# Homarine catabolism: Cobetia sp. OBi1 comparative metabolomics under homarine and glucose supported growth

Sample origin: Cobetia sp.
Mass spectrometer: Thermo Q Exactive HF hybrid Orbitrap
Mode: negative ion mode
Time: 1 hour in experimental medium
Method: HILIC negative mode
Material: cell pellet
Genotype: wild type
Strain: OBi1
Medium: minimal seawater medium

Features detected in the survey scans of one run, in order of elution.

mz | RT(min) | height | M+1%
216.088 | 9.68 | 3.7e4 | -
146.966 | 9.68 | 3.7e4 | -
517.990 | 9.68 | 3.2e4 | -
108.919 | 9.70 | 1.6e5 | -
462.990 | 9.70 | 1.6e5 | -
303.980 | 9.70 | 1.4e5 | -
246.982 | 9.70 | 1.2e5 | -
329.483 | 9.70 | 9.0e4 | -
199.970 | 9.70 | 8.4e4 | -
356.983 | 9.70 | 7.9e4 | -
328.484 | 9.70 | 7.4e4 | -
354.986 | 9.70 | 7.4e4 | -
330.481 | 9.70 | 7.1e4 | -
355.984 | 9.70 | 4.5e4 | -
237.003 | 9.70 | 3.9e4 | -
234.931 | 9.70 | 3.2e4 | -
460.992 | 9.71 | 1.1e5 | -
407.989 | 9.71 | 4.7e4 | -
515.992 | 9.71 | 3.6e4 | -
106.922 | 9.73 | 1.7e5 | -
198.954 | 9.73 | 1.1e5 | -
252.942 | 9.73 | 7.7e4 | -
118.000 | 9.73 | 3.0e4 | -
115.039 | 9.76 | 6.5e4 | -
114.935 | 9.78 | 2.1e5 | -
197.958 | 9.78 | 3.3e4 | -
99.969 | 9.79 | 2.3e5 | -
100.970 | 9.79 | 1.5e5 | -
96.986 | 9.79 | 8.4e4 | -
113.060 | 9.79 | 5.3e4 | -
132.885 | 9.81 | 4.9e4 | -
112.922 | 9.81 | 3.8e4 | -
110.925 | 9.81 | 3.6e4 | -
130.888 | 9.82 | 1.1e5 | -
311.912 | 9.82 | 6.9e4 | -
259.936 | 9.82 | 3.6e4 | -
131.070 | 9.82 | 3.4e4 | -
96.921 | 9.84 | 1.3e5 | -
276.932 | 9.84 | 7.9e4 | -
245.114 | 9.84 | 5.3e4 | -
349.017 | 9.84 | 3.9e4 | -
169.098 | 9.84 | 3.8e4 | -
312.909 | 9.85 | 2.6e5 | 24
258.921 | 9.85 | 1.6e5 | -
130.995 | 9.85 | 1.3e5 | -
128.891 | 9.85 | 1.1e5 | -
329.923 | 9.85 | 9.7e4 | -
426.994 | 9.85 | 4.7e4 | -
152.995 | 9.85 | 4.1e4 | -
257.925 | 9.85 | 4.0e4 | -
162.842 | 9.85 | 3.5e4 | -
128.998 | 9.87 | 1.9e5 | -
377.086 | 9.87 | 5.0e4 | -
92.024 | 9.89 | 2.7e5 | -
65.013 | 9.89 | 2.5e5 | -
145.051 | 9.89 | 2.3e5 | -
131.035 | 9.89 | 1.5e5 | -
163.062 | 9.89 | 1.4e5 | -
122.035 | 9.89 | 1.1e5 | -
66.009 | 9.89 | 1.0e5 | -
159.067 | 9.89 | 9.9e4 | -
133.051 | 9.89 | 9.6e4 | -
93.008 | 9.89 | 9.4e4 | -
90.009 | 9.89 | 9.0e4 | -
107.024 | 9.89 | 8.9e4 | -
108.019 | 9.89 | 8.2e4 | -
69.008 | 9.89 | 6.1e4 | -
116.024 | 9.89 | 6.1e4 | -
198.078 | 9.89 | 5.9e4 | -
227.023 | 9.89 | 5.7e4 | -
147.067 | 9.89 | 5.2e4 | -
137.891 | 9.89 | 4.8e4 | -
149.046 | 9.89 | 4.2e4 | -
76.987 | 9.89 | 3.9e4 | -
342.077 | 9.89 | 3.8e4 | -
89.013 | 9.89 | 3.4e4 | -
152.883 | 9.89 | 3.2e4 | -
107.037 | 9.89 | 3.2e4 | -
119.024 | 9.89 | 3.0e4 | -
84.027 | 9.89 | 3.0e4 | -
223.029 | 9.90 | 1.9e5 | -
225.026 | 9.90 | 1.7e5 | -
171.067 | 9.90 | 9.3e4 | -
142.050 | 9.90 | 6.5e4 | -
173.082 | 9.90 | 6.1e4 | -
172.061 | 9.90 | 5.8e4 | -
61.027 | 9.90 | 5.5e4 | -
304.999 | 9.90 | 5.4e4 | -
150.886 | 9.90 | 4.9e4 | -
164.839 | 9.90 | 4.7e4 | -
188.093 | 9.90 | 4.2e4 | -
390.886 | 9.90 | 4.0e4 | -
319.056 | 9.90 | 3.4e4 | -
76.958 | 9.90 | 3.0e4 | -
282.985 | 9.90 | 3.0e4 | -
211.931 | 9.92 | 1.7e5 | 13
202.072 | 9.92 | 1.1e5 | -
74.961 | 9.92 | 8.9e4 | -
336.899 | 9.92 | 7.8e4 | -
328.169 | 9.92 | 6.5e4 | -
